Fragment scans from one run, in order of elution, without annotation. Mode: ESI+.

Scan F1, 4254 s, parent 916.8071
mz,abundance
899.942,100
674.587,59
661.561,57
633.667,39
600.599,30
581.651,20
751.480,20
605.653,19
587.793,19
618.792,17
325.377,17
380.184,17
313.206,16
563.599,16
616.656,15
825.974,14
310.255,14
617.619,14
637.603,14
518.769,13
589.759,13
861.134,13

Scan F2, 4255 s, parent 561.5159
mz,abundance
97.100,100
111.115,57
95.084,35
109.100,27
123.115,17
121.099,15
135.115,13
125.130,13
237.218,10
137.130,9
149.130,7
219.207,6
107.084,6
163.146,5
307.296,5
151.146,4
295.259,4
263.235,4

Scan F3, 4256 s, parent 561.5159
mz,abundance
307.222,100
289.345,59
561.516,57
149.074,20
219.133,15
163.113,13
263.297,13
137.052,13
135.047,11
295.147,11
121.107,11
205.130,10
245.221,10
191.114,10
177.189,10
281.275,10
233.182,10
123.071,9
237.212,9
305.247,9
321.300,8
319.329,8

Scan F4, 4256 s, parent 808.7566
mz,abundance
791.927,100
749.644,71
537.532,70
790.957,53
535.426,40
551.432,38
563.747,35
509.688,34
523.501,34
549.488,34
559.589,29
767.176,26
637.445,25
442.360,24
750.761,24
800.174,23
526.141,22
511.622,21
736.893,21
626.478,19
299.267,17
712.008,16

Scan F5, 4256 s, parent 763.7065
mz,abundance
201.182,100
184.070,90
97.100,67
229.212,55
111.115,46
257.243,42
185.074,23
109.100,19
95.084,18
495.435,13
103.074,10
123.115,10
125.130,10
186.074,7
507.473,7
183.171,6
121.099,6
100.111,5
173.151,5
684.557,4
239.231,4
563.535,4

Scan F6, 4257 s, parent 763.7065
mz,abundance
763.697,100
507.651,68
563.545,58
481.480,24
577.760,17
521.422,13
748.783,13
535.667,13
369.133,12
754.213,11
453.421,10
705.532,9
506.677,8
592.062,7
479.453,7
175.014,5
588.935,5
526.296,3
622.895,3

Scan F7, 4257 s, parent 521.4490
mz,abundance
95.084,100
109.100,57
121.099,43
135.115,37
97.100,30
123.115,26
93.069,17
107.084,15
111.115,14
521.444,14
149.130,12
137.131,9
111.079,7
219.207,5
139.110,5
211.202,5
125.094,5
237.217,4
163.145,4
183.171,4
151.146,3
99.079,3

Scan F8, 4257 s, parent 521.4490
mz,abundance
285.337,100
237.155,92
211.257,62
121.049,39
123.052,34
149.119,31
209.192,27
135.099,27
503.486,23
313.345,21
183.108,21
239.266,21
377.450,19
321.323,17
255.209,14
257.198,12
191.191,11
479.778,11
129.118,10
395.385,10
201.105,9
207.232,8

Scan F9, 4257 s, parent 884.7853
mz,abundance
184.070,100
315.264,14
185.074,11
316.268,8
628.529,5
95.084,5
203.176,4
313.270,4
186.074,4
109.100,4

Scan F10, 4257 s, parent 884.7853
mz,abundance
866.862,100
628.630,63
603.522,32
627.540,31
552.637,30
600.563,25
554.494,15
602.739,15
601.607,15
551.518,14
315.247,13
580.668,12
599.694,11
629.782,10
868.031,10
313.221,9
371.397,9
316.242,9
579.707,8
656.689,7
553.565,7
646.711,7

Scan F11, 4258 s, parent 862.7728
mz,abundance
563.494,100
589.509,92
577.510,68
95.084,34
575.495,26
565.510,25
591.525,25
109.100,24
97.100,17
121.099,17
123.115,16
135.115,16
603.527,15
551.493,15
265.249,14
561.479,12
313.269,12
239.233,12
549.479,10
251.233,9
149.130,9
137.131,9

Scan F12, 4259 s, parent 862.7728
mz,abundance
563.515,100
577.552,88
589.564,70
565.563,38
575.581,36
591.648,24
845.837,22
551.544,18
561.513,13
549.558,13
603.586,11
605.557,9
617.679,5
827.893,3

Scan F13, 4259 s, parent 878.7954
mz,abundance
579.516,100
578.514,98
605.531,48
604.529,39
184.070,35
577.510,30
95.084,25
265.249,16
109.100,16
266.252,14
97.100,11
123.115,9
603.525,9
135.115,8
96.088,7
121.099,6
111.115,5
239.232,5
110.103,5
247.239,5
340.289,4
137.130,4

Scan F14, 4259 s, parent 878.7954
mz,abundance
579.577,100
578.618,94
605.599,37
861.826,34
604.610,29
577.655,28
603.639,8
860.784,3

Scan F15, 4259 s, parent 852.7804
mz,abundance
579.516,100
578.513,83
552.498,44
553.501,43
184.070,36
577.511,21
95.084,20
551.494,17
109.100,15
123.114,11
239.234,9
265.249,8
607.541,7
97.100,7
240.236,6
647.608,6
793.586,5
96.087,5
137.131,5
606.550,4
135.115,4
110.103,3

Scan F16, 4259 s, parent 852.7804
mz,abundance
579.540,100
578.604,89
553.553,62
552.566,61
551.586,24
577.592,23
835.822,20
580.273,7
607.666,6
606.564,4
550.583,4
524.547,4

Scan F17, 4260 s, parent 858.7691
mz,abundance
603.756,100
848.404,27
499.450,25
837.234,23
602.814,22
841.877,18
576.813,17
577.546,17
604.362,15
566.536,15
529.664,13
591.734,12
840.488,10
850.287,9
423.193,8
463.411,6
477.369,6
263.235,4

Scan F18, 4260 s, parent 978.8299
mz,abundance
961.844,100
679.595,26
631.674,12
629.568,12
651.550,12
603.584,10
653.610,6
943.952,6
632.639,6
681.706,6
960.899,5
601.599,4
633.621,4

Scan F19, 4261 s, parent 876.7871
mz,abundance
577.510,100
603.525,40
265.249,15
95.084,14
109.100,11
239.233,6
97.100,6
135.115,5
121.099,5
123.115,5
247.238,4
111.115,4
149.130,3

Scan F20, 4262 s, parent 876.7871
mz,abundance
577.552,100
603.562,35
859.802,16

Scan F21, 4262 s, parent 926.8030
mz,abundance
605.541,100
95.084,70
203.176,61
627.525,58
577.510,52
653.540,47
339.284,46
109.100,45
121.099,42
625.509,39
119.084,35
341.300,35
135.115,32
133.099,31
131.084,29
105.068,29
97.100,28
91.053,28
265.248,28
603.524,27
93.069,25
123.115,22

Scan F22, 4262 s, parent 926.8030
mz,abundance
909.859,100
605.609,67
627.589,26
625.578,20
577.579,17
603.585,14
653.611,14
579.600,8
891.856,5
287.206,5
599.658,3

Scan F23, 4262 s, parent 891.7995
mz,abundance
562.634,100
649.672,91
874.646,76
650.651,75
612.623,73
609.616,53
613.442,50
594.242,40
611.576,38
653.612,37
610.822,35
794.731,33
597.597,30
625.658,30
564.750,28
592.494,25
420.471,25
554.485,25
655.798,24
581.652,24
313.199,23
576.830,21

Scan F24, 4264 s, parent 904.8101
mz,abundance
605.531,100
604.529,91
603.524,23
265.249,23
95.084,17
266.252,16
135.115,12
109.100,12
121.099,9
97.100,8
149.130,6
184.070,6
111.115,6
247.239,5
136.118,5
248.242,4
123.115,4
340.287,4
150.134,4
110.103,4
267.254,3
122.102,3

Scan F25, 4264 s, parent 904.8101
mz,abundance
605.590,100
604.629,91
887.864,35
603.644,25

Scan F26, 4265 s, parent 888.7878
mz,abundance
589.509,100
615.525,73
577.510,69
95.084,59
591.525,52
109.100,48
603.524,41
135.115,30
601.509,28
123.115,28
121.100,26
339.284,25
265.248,23
587.493,22
313.269,21
97.100,21
575.497,20
551.494,18
563.493,16
149.130,15
184.070,14
137.131,13

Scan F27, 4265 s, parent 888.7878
mz,abundance
606.603,100
605.663,97
888.782,70
577.601,54
604.758,53
870.809,41
871.841,34
615.695,27
603.521,20
589.554,12
590.523,11
634.639,10
587.734,9
531.633,9
578.585,8
591.541,8
607.628,6
630.825,6
547.607,5
530.618,5
631.565,5
853.805,5

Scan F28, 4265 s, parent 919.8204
mz,abundance
577.665,100
902.953,53
859.871,31
599.700,18
603.604,14
662.884,12
604.536,12
619.601,12
551.717,12
633.594,11
836.790,11
664.097,10
326.359,9
614.691,9
861.421,9
841.704,8
637.468,8
632.732,8
339.379,8
311.329,8
638.965,7
625.557,7

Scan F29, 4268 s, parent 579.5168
mz,abundance
95.084,100
109.100,59
97.100,37
121.099,31
96.088,26
135.115,26
123.115,24
110.103,20
93.069,16
107.084,14
111.115,12
122.103,11
136.118,11
98.103,11
149.130,10
124.118,8
137.130,7
150.134,5
94.072,5
108.087,4
163.146,3
151.146,3

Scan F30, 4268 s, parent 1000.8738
mz,abundance
985.054,100
982.214,56
984.163,48
758.555,47
996.080,38
691.585,33
710.892,30
983.328,26
743.883,25
631.702,23
698.430,21
913.050,19
574.626,19
489.271,16
531.050,14
732.543,12
286.337,12

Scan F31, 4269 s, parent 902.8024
mz,abundance
603.525,100
265.249,17
95.084,11
135.115,8
109.100,8
121.100,7
247.238,6
97.100,5
339.285,5
123.115,4
149.130,4
111.115,3

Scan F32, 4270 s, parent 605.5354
mz,abundance
95.084,100
109.100,68
605.537,68
121.100,55
97.100,54
135.115,52
123.115,29
149.130,24
111.115,23
265.249,23
96.088,19
93.069,19
107.084,17
266.252,17
122.103,17
136.118,17
110.103,14
247.239,13
98.103,11
137.131,10
150.134,10
163.146,9

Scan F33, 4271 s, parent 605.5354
mz,abundance
265.247,100
266.226,90
340.281,25
530.545,24
267.217,23
322.333,23
321.262,23
247.234,23
248.246,20
531.547,15
339.297,15
293.332,13
341.276,11
135.059,10
323.293,8
149.093,8
548.581,7
151.050,7
137.063,5
249.223,5
349.372,5
165.148,5

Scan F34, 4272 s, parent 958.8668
mz,abundance
676.682,100
940.390,92
674.641,91
675.712,85
577.554,73
628.629,52
941.660,43
647.358,43
578.582,37
777.215,34
604.730,33
653.713,32
673.640,29
899.088,29
649.498,26
659.996,23
896.965,22
574.578,21
565.687,18
615.598,17
677.437,17
625.666,16

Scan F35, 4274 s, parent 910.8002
mz,abundance
627.584,100
626.564,85
628.596,44
625.521,39
629.635,32
893.867,26
573.510,16
892.857,14
654.576,12
601.540,12
605.627,11
604.583,9
606.712,9
600.455,8
580.687,7
599.618,7
652.622,6
891.983,5
287.267,5
624.632,4
555.333,4
630.742,3

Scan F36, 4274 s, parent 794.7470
mz,abundance
521.423,100
776.610,91
762.810,90
500.758,75
184.089,60
792.615,56
145.918,53
708.631,53
635.071,48
272.229,37
285.339,30
593.602,29
653.759,28
577.626,25
497.347,24
632.853,18
330.339,15

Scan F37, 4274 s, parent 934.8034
mz,abundance
184.071,100
652.524,61
311.289,46
630.545,26
629.542,23
626.504,21
651.529,21
602.514,19
624.489,18
654.543,18
584.655,17
603.534,15
604.514,14
486.331,14
100.111,14
171.959,13
448.736,13
502.112,12
226.744,12
486.974,12
274.288,11
582.003,11

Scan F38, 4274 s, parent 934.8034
mz,abundance
917.806,100
589.560,94
651.589,68
652.573,30
635.565,22
623.493,19
653.589,13
625.568,12
626.707,10
649.654,8
654.695,8
624.578,7
311.243,6
587.599,5
613.595,4
650.626,4
611.679,4
585.679,4
899.913,4
629.684,3
679.733,3

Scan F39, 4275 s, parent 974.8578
mz,abundance
974.864,100
437.190,25
886.755,25
692.658,15
438.156,12
718.476,12
691.849,11
957.707,10
914.809,10
719.440,9
664.773,8
844.701,7
551.487,7
956.315,6
439.139,6
642.793,6
255.123,6
647.499,5
930.517,5
549.833,5
733.372,5
457.348,5

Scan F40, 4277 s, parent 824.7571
mz,abundance
796.223,100
308.721,24
590.855,19
184.032,14
806.859,9

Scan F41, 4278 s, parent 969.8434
mz,abundance
969.855,100
950.943,14
951.610,11
909.527,9
953.031,7
952.272,6
679.764,4
911.997,4
688.887,4
687.457,3
669.610,3
741.748,3
693.861,3
912.941,3
763.690,3
698.708,3
631.781,3
835.612,2
629.949,2
686.511,2
617.345,2
828.075,2

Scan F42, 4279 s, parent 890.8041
mz,abundance
592.528,100
311.232,73
591.524,44
604.528,42
95.084,25
109.100,19
603.526,18
293.222,17
265.248,16
578.513,15
618.544,13
213.160,12
97.100,12
269.222,11
121.099,11
135.115,10
577.511,10
227.176,9
283.238,9
123.115,9
563.537,8
111.115,8

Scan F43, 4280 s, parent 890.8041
mz,abundance
563.572,100
592.581,39
609.557,29
311.184,29
649.530,24
591.514,21
874.803,14
604.638,13
873.770,13
651.625,8
578.564,7
603.595,7
635.468,6
293.229,6
339.258,5
564.385,5
575.598,5
577.456,4
618.684,3

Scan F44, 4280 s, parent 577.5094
mz,abundance
577.510,100
95.084,81
109.100,57
97.100,36
121.099,33
135.115,31
123.115,27
265.249,23
111.115,16
149.130,16
239.233,15
137.131,13
247.238,12
93.069,10
107.084,10
151.146,8
165.161,6
163.146,6
139.110,4
125.131,4
153.125,4
221.223,3

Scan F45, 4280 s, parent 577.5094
mz,abundance
265.229,100
239.221,48
313.258,46
321.268,24
247.214,22
503.538,14
341.345,13
135.164,8
149.100,7
137.127,6
237.298,5
123.103,5
221.260,5
266.241,5
121.045,5
165.100,4
219.222,4
163.168,4
151.177,4
125.139,4
521.583,4
339.334,4

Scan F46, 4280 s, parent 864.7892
mz,abundance
592.528,100
578.513,89
566.513,88
311.232,84
95.084,51
565.510,45
591.525,44
577.510,42
109.100,36
293.221,23
123.115,21
97.100,21
265.249,19
269.221,14
239.233,13
213.160,12
564.499,12
227.176,12
111.115,11
313.268,11
137.130,11
135.115,10

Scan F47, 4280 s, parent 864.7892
mz,abundance
537.554,100
311.219,40
609.660,39
566.635,17
578.568,16
565.475,14
623.654,12
592.624,12
293.225,9
577.820,7
847.745,7
606.590,6
625.638,6
591.728,5
538.192,5
848.835,4
313.379,3

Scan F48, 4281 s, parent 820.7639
mz,abundance
789.024,100
521.431,42
577.437,34
582.720,23
802.800,18
635.411,18
551.787,16
617.675,13
708.856,11
575.359,11
703.532,10
423.430,10
549.601,9
443.405,7
295.221,6
674.733,6
185.093,6
547.336,5

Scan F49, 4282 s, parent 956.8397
mz,abundance
657.564,100
95.084,57
656.558,52
109.100,37
121.099,35
629.531,27
659.577,26
631.539,24
604.527,24
93.068,24
603.524,23
135.115,22
658.570,21
628.531,19
123.115,18
97.100,17
630.542,16
632.562,16
633.560,15
602.510,14
149.130,14
605.535,14

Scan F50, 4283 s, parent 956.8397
mz,abundance
939.911,100
657.658,28
656.650,20
629.650,11
631.580,10
922.026,9
603.640,8
605.615,7
659.618,7
604.675,7
938.891,7
632.719,7
633.715,6
628.672,6
655.702,5
658.638,5
683.720,4
627.675,3
602.551,3
630.663,3

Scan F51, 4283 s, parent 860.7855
mz,abundance
184.070,100
185.074,20
186.075,17
109.100,9
95.084,8
604.533,7
97.100,6
121.100,5
313.267,4
149.131,4
530.491,4
123.115,4
578.519,3
575.496,3

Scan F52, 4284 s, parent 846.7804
mz,abundance
396.102,100
523.530,91
844.936,90
487.339,67
340.954,58
716.782,51
762.785,35
659.185,31
822.869,29
644.163,18

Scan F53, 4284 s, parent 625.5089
mz,abundance
95.084,100
91.053,71
119.084,56
121.099,56
105.068,54
93.069,54
109.100,53
133.099,40
135.115,39
339.284,37
131.084,32
107.084,32
117.068,26
97.100,25
123.115,20
145.099,19
147.115,19
149.130,15
203.176,14
143.084,12
97.063,12
157.099,11

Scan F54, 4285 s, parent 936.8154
mz,abundance
184.070,100
313.246,82
311.288,66
312.242,39
623.809,37
504.607,37
535.501,36
283.737,35
387.929,35
764.217,35
741.267,33
641.704,33
171.817,32
391.828,31
699.012,29
242.177,29
341.303,28

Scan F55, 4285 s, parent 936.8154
mz,abundance
919.820,100
653.673,49
652.621,35
589.664,23
654.583,20
651.634,18
590.640,18
591.647,18
650.543,16
918.688,15
625.625,13
629.673,13
627.562,11
655.598,11
626.581,10
637.607,10
628.539,8
679.534,7
311.277,7
624.547,7
680.669,6
920.569,6

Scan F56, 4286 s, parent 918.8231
mz,abundance
619.547,100
618.544,94
605.531,53
604.528,42
95.084,33
617.540,25
265.248,20
109.100,20
121.099,18
266.253,15
135.115,14
97.100,13
603.515,11
279.262,10
111.115,10
591.522,9
110.103,9
96.088,9
123.115,8
280.264,8
632.570,8
633.564,8

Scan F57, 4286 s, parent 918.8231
mz,abundance
619.633,100
618.616,87
901.838,63
605.585,51
604.557,40
617.588,28
603.522,16
590.682,14
591.685,10
633.751,10
632.724,6
589.589,5
620.520,4
579.707,3
883.984,3
311.223,3
592.845,3

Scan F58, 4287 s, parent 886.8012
mz,abundance
184.070,100
95.084,17
109.100,13
546.485,12
289.249,11
97.100,10
602.510,9
574.524,9
630.548,8
528.476,8
556.502,7
123.115,6
341.303,6
121.099,6
545.485,6
313.270,5
290.251,5
135.115,5
137.130,5
111.115,5
573.514,5
601.509,4

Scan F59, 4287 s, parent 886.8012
mz,abundance
602.540,100
630.572,75
868.793,52
629.562,44
601.587,42
604.608,27
603.529,14
527.533,12
546.495,11
528.432,10
556.591,9
869.988,9
555.525,8
574.662,7
631.660,6
600.425,6
289.318,6
606.512,5
545.481,5
850.740,5
342.407,5
579.692,5

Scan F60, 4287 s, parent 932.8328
mz,abundance
184.071,100
632.548,26
631.546,26
633.558,23
95.084,22
629.533,17
630.538,17
651.519,17
605.534,15
109.100,15
607.540,14
608.550,14
649.508,14
606.540,13
97.100,13
627.524,11
135.114,9
96.087,9
93.068,8
609.561,8
658.568,7
123.115,7

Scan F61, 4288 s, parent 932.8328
mz,abundance
915.855,100
651.581,40
649.582,36
631.589,27
627.580,24
632.588,23
606.627,20
633.648,18
630.622,18
607.662,17
605.574,14
625.514,13
897.860,12
608.696,12
629.646,11
604.586,10
677.647,9
658.681,8
623.663,8
659.553,7
914.949,7
653.626,7

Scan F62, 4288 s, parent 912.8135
mz,abundance
95.084,100
184.071,84
109.100,58
121.100,45
135.115,41
289.248,39
97.100,31
123.115,28
93.069,27
105.068,24
628.528,23
133.099,23
554.495,20
107.084,20
290.252,18
145.099,17
163.145,16
313.270,16
131.083,16
149.131,15
111.115,14
119.084,14

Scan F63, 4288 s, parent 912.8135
mz,abundance
894.846,100
628.598,86
895.911,50
656.580,43
630.598,37
627.637,36
629.580,21
655.608,17
606.684,11
631.585,11
602.648,8
564.623,7
800.699,7
605.685,7
600.646,6
565.598,6
554.627,6
563.628,6
601.708,6
814.920,5
571.572,5
556.566,5

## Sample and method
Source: Homo sapiens
MS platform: LTQ Orbitrap Velos
Sample: treatment: pandemic H1N1 influenza virus (Cal04); strain: Calu-3; time: 48 h; material: cultured lung cells, lipid extract; extract: MPLEx chloroform/methanol, organic phase (lipids); method: lipidomics LC-MS/MS, positive mode, C18 column, LTQ Orbitrap Velos
Data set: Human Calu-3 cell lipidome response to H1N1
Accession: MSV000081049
